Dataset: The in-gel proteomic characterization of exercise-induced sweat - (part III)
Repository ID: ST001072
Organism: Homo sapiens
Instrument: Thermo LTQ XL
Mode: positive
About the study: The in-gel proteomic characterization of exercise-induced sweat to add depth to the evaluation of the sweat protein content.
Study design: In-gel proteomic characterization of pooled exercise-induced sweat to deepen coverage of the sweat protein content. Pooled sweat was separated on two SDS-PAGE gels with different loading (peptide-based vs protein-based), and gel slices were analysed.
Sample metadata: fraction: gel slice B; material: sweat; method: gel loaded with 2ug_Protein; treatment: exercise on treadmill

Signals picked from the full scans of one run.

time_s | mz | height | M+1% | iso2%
856 | 611.813 | 3.5e3 | - | -
856 | 509.813 | 3.3e3 | - | -
856 | 405.951 | 3.0e3 | - | -
863 | 373.899 | 1.7e4 | - | -
863 | 761.756 | 5.3e3 | - | -
863 | 906.755 | 5.2e3 | - | -
863 | 457.832 | 4.6e3 | - | -
863 | 430.852 | 4.5e3 | - | -
863 | 737.873 | 3.1e3 | - | -
870 | 605.839 | 8.8e3 | - | -
870 | 517.843 | 7.8e3 | - | -
870 | 859.808 | 5.2e3 | - | -
870 | 506.833 | 4.3e3 | - | -
870 | 565.922 | 4.0e3 | - | -
870 | 481.876 | 3.9e3 | - | -
870 | 630.782 | 3.8e3 | - | -
870 | 429.950 | 3.7e3 | - | -
870 | 591.847 | 2.9e3 | - | -
878 | 553.854 | 1.1e4 | - | -
878 | 510.820 | 5.3e3 | - | -
878 | 461.849 | 4.6e3 | - | -
878 | 563.914 | 4.4e3 | - | -
878 | 525.845 | 4.4e3 | - | -
878 | 469.889 | 3.8e3 | - | -
878 | 492.880 | 3.6e3 | - | -
878 | 592.887 | 2.8e3 | - | -
878 | 532.857 | 2.5e3 | - | -
885 | 696.414 | 8.5e3 | - | -
885 | 385.889 | 3.6e3 | - | -
885 | 546.857 | 3.6e3 | - | -
893 | 493.887 | 6.9e3 | - | -
893 | 525.938 | 6.1e3 | - | -
893 | 530.891 | 5.3e3 | - | -
893 | 575.844 | 3.4e3 | - | -
893 | 745.789 | 3.1e3 | - | -
893 | 567.830 | 3.0e3 | - | -
893 | 364.850 | 2.7e3 | - | -
900 | 763.798 | 4.6e3 | - | -
900 | 398.896 | 3.0e3 | - | -
900 | 426.929 | 2.6e3 | - | -
900 | 726.848 | 2.1e3 | - | -
908 | 647.802 | 4.8e3 | - | -
908 | 568.882 | 3.9e3 | - | -
908 | 578.844 | 3.1e3 | - | -
915 | 417.033 | 7.1e3 | - | -
915 | 452.932 | 4.2e3 | - | -
915 | 530.880 | 2.9e3 | - | -
915 | 461.937 | 2.7e3 | - | -
915 | 441.873 | 2.4e3 | - | -
923 | 496.845 | 4.4e3 | - | -
923 | 548.894 | 4.0e3 | - | -
923 | 572.942 | 3.1e3 | - | -
923 | 403.904 | 2.8e3 | - | -
923 | 358.874 | 2.7e3 | - | -
930 | 470.873 | 1.2e4 | - | -
930 | 491.924 | 7.0e3 | - | -
930 | 584.300 | 4.4e3 | - | -
930 | 691.819 | 4.1e3 | - | -
930 | 464.966 | 3.9e3 | - | -
930 | 555.855 | 3.7e3 | - | -
930 | 545.895 | 3.4e3 | - | -
938 | 376.885 | 8.5e3 | - | -
938 | 692.952 | 6.2e3 | - | -
938 | 597.820 | 3.9e3 | - | -
938 | 448.864 | 3.9e3 | - | -
938 | 389.872 | 3.8e3 | - | -
938 | 512.871 | 2.9e3 | - | -
945 | 368.985 | 5.3e3 | - | -
945 | 358.065 | 3.5e3 | - | -
945 | 442.984 | 3.3e3 | - | -
952 | 761.758 | 3.4e3 | - | -
952 | 486.877 | 2.0e3 | - | -
960 | 583.798 | 1.0e4 | - | -
960 | 595.845 | 3.5e3 | - | -
960 | 444.940 | 3.2e3 | - | -
960 | 701.885 | 2.9e3 | - | -
960 | 429.950 | 2.3e3 | - | -
967 | 411.945 | 9.1e3 | - | -
967 | 579.121 | 3.5e3 | - | -
967 | 352.238 | 2.8e3 | - | -
975 | 689.251 | 5.7e3 | - | -
975 | 517.335 | 3.4e3 | - | -
975 | 685.874 | 3.2e3 | - | -
975 | 448.911 | 2.0e3 | - | -
982 | 414.914 | 3.5e3 | - | -
982 | 714.856 | 2.6e3 | - | -
982 | 584.835 | 2.1e3 | - | -
990 | 803.244 | 9.3e3 | - | -
990 | 487.932 | 4.1e3 | - | -
990 | 464.966 | 3.6e3 | - | -
990 | 568.879 | 2.9e3 | - | -
990 | 432.085 | 2.5e3 | - | -
990 | 564.870 | 2.4e3 | - | -
990 | 536.838 | 1.9e3 | - | -
997 | 939.219 | 4.1e3 | - | -
997 | 379.879 | 3.9e3 | - | -
997 | 492.881 | 3.1e3 | - | -
997 | 609.287 | 2.9e3 | - | -
997 | 539.317 | 2.6e3 | - | -
997 | 364.891 | 2.5e3 | - | -
1000 | 673.286 | 1.3e4 | - | -
1000 | 695.335 | 3.5e3 | - | -
1000 | 394.918 | 3.5e3 | - | -
1000 | 385.219 | 3.0e3 | - | -
1000 | 417.884 | 2.7e3 | - | -
1000 | 367.945 | 2.3e3 | - | -
1000 | 398.919 | 2.2e3 | - | -
1000 | 548.895 | 2.1e3 | - | -
1006 | 578.959 | 3.0e3 | - | -
1006 | 655.282 | 3.0e3 | - | -
1006 | 775.807 | 1.9e3 | - | -
1014 | 809.262 | 5.0e3 | - | -
1014 | 828.837 | 3.0e3 | - | -
1014 | 945.237 | 2.8e3 | - | -
1014 | 705.222 | 2.7e3 | - | -
1021 | 559.293 | 1.8e4 | 23 | -
1021 | 667.269 | 1.5e4 | 28 | -
1021 | 674.290 | 4.4e3 | - | -
1021 | 767.274 | 4.3e3 | - | -
1021 | 400.984 | 4.2e3 | - | -
1021 | 741.195 | 2.8e3 | - | -
1021 | 601.365 | 2.4e3 | - | -
1021 | 479.897 | 2.3e3 | - | -
1021 | 542.865 | 2.1e3 | - | -
1029 | 553.275 | 8.0e3 | - | -
1029 | 420.912 | 3.2e3 | - | -
1029 | 383.917 | 2.7e3 | - | -
1029 | 475.976 | 2.6e3 | - | -
1029 | 391.910 | 1.9e3 | - | -
1036 | 369.941 | 6.4e3 | - | -
1036 | 546.857 | 3.0e3 | - | -
1036 | 616.273 | 3.0e3 | - | -
1036 | 679.388 | 2.9e3 | - | -
1036 | 452.932 | 2.8e3 | - | -
1036 | 838.800 | 2.4e3 | - | -
1036 | 718.831 | 2.3e3 | - | -
1044 | 576.964 | 2.7e3 | - | -
1044 | 595.909 | 2.2e3 | - | -
1044 | 705.801 | 2.1e3 | - | -
1051 | 717.316 | 2.5e3 | - | -
1051 | 419.940 | 1.9e3 | - | -
1051 | 373.883 | 1.9e3 | - | -
1059 | 477.916 | 5.0e3 | - | -
1059 | 475.002 | 3.3e3 | - | -
1059 | 651.144 | 2.9e3 | - | -
1059 | 647.800 | 2.7e3 | - | -
1059 | 461.939 | 2.7e3 | - | -
1066 | 392.857 | 2.9e3 | - | -
1066 | 614.841 | 2.2e3 | - | -
1074 | 402.246 | 7.3e3 | - | -
1074 | 459.906 | 4.7e3 | - | -
1074 | 488.882 | 2.1e3 | - | -
1074 | 883.800 | 1.7e3 | - | -
1074 | 511.826 | 1.3e3 | - | -
1081 | 465.922 | 5.4e3 | - | -
1081 | 598.850 | 3.6e3 | - | -
1081 | 520.138 | 3.0e3 | - | -
1081 | 358.874 | 2.7e3 | - | -
1081 | 795.388 | 2.6e3 | - | -
1081 | 452.862 | 2.5e3 | - | -
1081 | 889.232 | 2.5e3 | - | -
1081 | 362.024 | 2.4e3 | - | -
1081 | 860.785 | 2.3e3 | - | -
1081 | 379.879 | 1.9e3 | - | -
1089 | 385.913 | 5.6e3 | - | -
1089 | 736.803 | 3.2e3 | - | -
1089 | 475.877 | 2.9e3 | - | -
1089 | 732.400 | 2.5e3 | - | -
1089 | 702.823 | 2.4e3 | - | -
1089 | 563.916 | 2.0e3 | - | -
1089 | 442.830 | 1.9e3 | - | -
1089 | 579.942 | 1.4e3 | - | -
1089 | 448.116 | 1.4e3 | - | -
1094 | 426.929 | 2.6e3 | - | -
1094 | 432.084 | 2.4e3 | - | -
1094 | 506.103 | 1.8e3 | - | -
1094 | 448.913 | 1.7e3 | - | -
1094 | 372.923 | 1.5e3 | - | -
1101 | 490.054 | 2.9e3 | - | -
1101 | 422.907 | 1.9e3 | - | -
1101 | 521.134 | 1.5e3 | - | -
1109 | 459.933 | 4.0e3 | - | -
1109 | 461.849 | 1.9e3 | - | -
1116 | 677.390 | 3.2e3 | - | -
1116 | 487.932 | 2.8e3 | - | -
1116 | 427.940 | 2.3e3 | - | -
1116 | 362.897 | 1.7e3 | - | -
1131 | 352.943 | 2.3e3 | - | -
1139 | 935.407 | 3.0e3 | - | -
1139 | 403.903 | 2.5e3 | - | -
1139 | 351.959 | 2.1e3 | - | -
1147 | 447.099 | 1.8e3 | - | -
1147 | 399.901 | 1.6e3 | - | -
1154 | 628.341 | 8.3e3 | - | -
1154 | 816.213 | 2.2e3 | - | -
1162 | 530.833 | 2.3e3 | - | -
1162 | 742.196 | 1.9e3 | - | -
1170 | 420.993 | 1.9e3 | - | -
1170 | 613.890 | 1.7e3 | - | -
1170 | 451.863 | 1.7e3 | - | -
